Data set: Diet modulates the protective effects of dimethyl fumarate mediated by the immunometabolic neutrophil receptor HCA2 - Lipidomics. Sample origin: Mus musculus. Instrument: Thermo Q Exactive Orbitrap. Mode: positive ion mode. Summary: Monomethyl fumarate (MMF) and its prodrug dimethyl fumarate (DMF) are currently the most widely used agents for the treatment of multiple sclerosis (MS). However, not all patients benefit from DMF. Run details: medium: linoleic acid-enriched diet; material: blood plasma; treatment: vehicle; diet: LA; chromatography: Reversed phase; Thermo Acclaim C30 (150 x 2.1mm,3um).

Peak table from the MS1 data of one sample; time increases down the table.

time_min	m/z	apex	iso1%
19.98	996.800	7.5e6	70
19.98	890.778	3.9e6	58
19.98	1676.394	3.3e6	104
19.98	786.769	3.3e6	56
19.98	967.715	2.7e6	-
19.98	865.668	2.3e6	63
19.98	1778.440	2.1e6	133
19.98	1752.425	2.0e6	117
19.98	509.492	2.0e6	-
19.98	1001.755	1.9e6	59
19.98	1714.410	9.0e5	102
19.98	750.696	8.0e5	-
19.98	755.654	7.8e5	-
19.98	1747.466	7.0e5	90
19.98	887.765	6.5e5	-
19.98	562.491	6.3e5	-
19.98	1773.484	6.1e5	-
19.98	533.456	6.1e5	-
19.98	1438.443	5.0e5	-
19.98	664.457	4.8e5	-
19.98	1053.656	4.8e5	-
19.98	1660.441	4.4e5	-
19.98	844.630	4.0e5	-
20.03	832.738	1.8e7	60
20.03	915.761	8.6e6	-
20.03	837.694	4.9e6	64
20.03	1804.458	1.7e6	147
20.03	1664.395	1.7e6	101
20.03	1023.891	1.5e6	-
20.03	913.724	1.3e6	-
20.03	1690.408	1.3e6	-
20.03	854.788	6.5e5	-
20.08	910.807	1.2e7	65
20.08	1728.427	8.7e6	124
20.08	936.822	8.4e6	69
20.08	1754.441	6.7e6	120
20.08	1702.411	6.0e6	111
20.08	891.683	4.1e6	66
20.08	878.720	3.9e6	-
20.08	1723.473	3.3e6	-
20.08	571.471	3.2e6	-
20.08	1749.486	2.4e6	-
20.08	863.710	2.2e6	-
20.08	1697.457	2.1e6	110
20.08	912.772	1.6e6	-
20.08	943.701	1.4e6	-
20.08	1050.910	1.3e6	-
20.08	693.603	8.5e5	-
20.13	1678.411	1.7e7	111
20.13	1652.388	1.2e7	109
20.13	1647.442	9.7e6	139
20.13	1699.474	8.5e6	101
20.13	934.782	7.3e6	67
20.13	908.768	4.6e6	64
20.13	879.745	4.4e6	-
20.13	850.823	4.2e6	-
20.13	597.488	3.9e6	-
20.17	1673.461	1.1e7	122
20.17	815.655	5.6e6	66
20.17	867.676	3.7e6	-
20.17	1621.428	3.3e6	137
20.17	977.756	3.2e6	96
20.22	777.698	1.4e7	48
20.22	803.711	1.4e7	80
20.22	836.745	3.9e6	-
20.26	820.819	1.3e7	-
20.26	858.753	1.3e7	50
20.26	846.839	7.9e6	-
20.26	768.649	6.0e6	-
20.26	493.425	4.6e6	32
20.26	893.680	3.3e6	-
20.26	623.502	3.2e6	-
20.26	1644.360	2.9e6	-
20.31	829.728	1.4e7	57
20.31	1725.487	5.3e6	104
20.31	624.506	2.4e6	-
20.35	998.816	1.8e7	63
20.35	1706.440	1.7e7	104
20.35	1701.487	1.5e7	112
20.35	1731.446	8.0e6	142
20.35	519.440	7.9e6	-
20.35	916.797	3.2e6	54
20.35	942.810	1.8e6	-
20.35	868.690	1.7e6	-
20.40	1756.454	6.5e6	118
20.40	1782.471	6.0e6	127
20.40	1751.506	5.0e6	115
20.40	1777.520	4.8e6	126
20.40	1076.942	4.3e6	-
20.40	369.351	3.2e6	-
20.40	858.823	2.5e6	-
20.40	915.741	2.2e6	55
20.40	841.819	2.1e6	-
20.45	535.472	1.4e7	29
20.45	757.668	1.0e7	53
20.45	589.518	9.8e6	33
20.45	509.456	7.6e6	-
20.45	1642.415	4.6e6	112
20.45	1637.463	4.6e6	-
20.45	1663.478	4.5e6	-
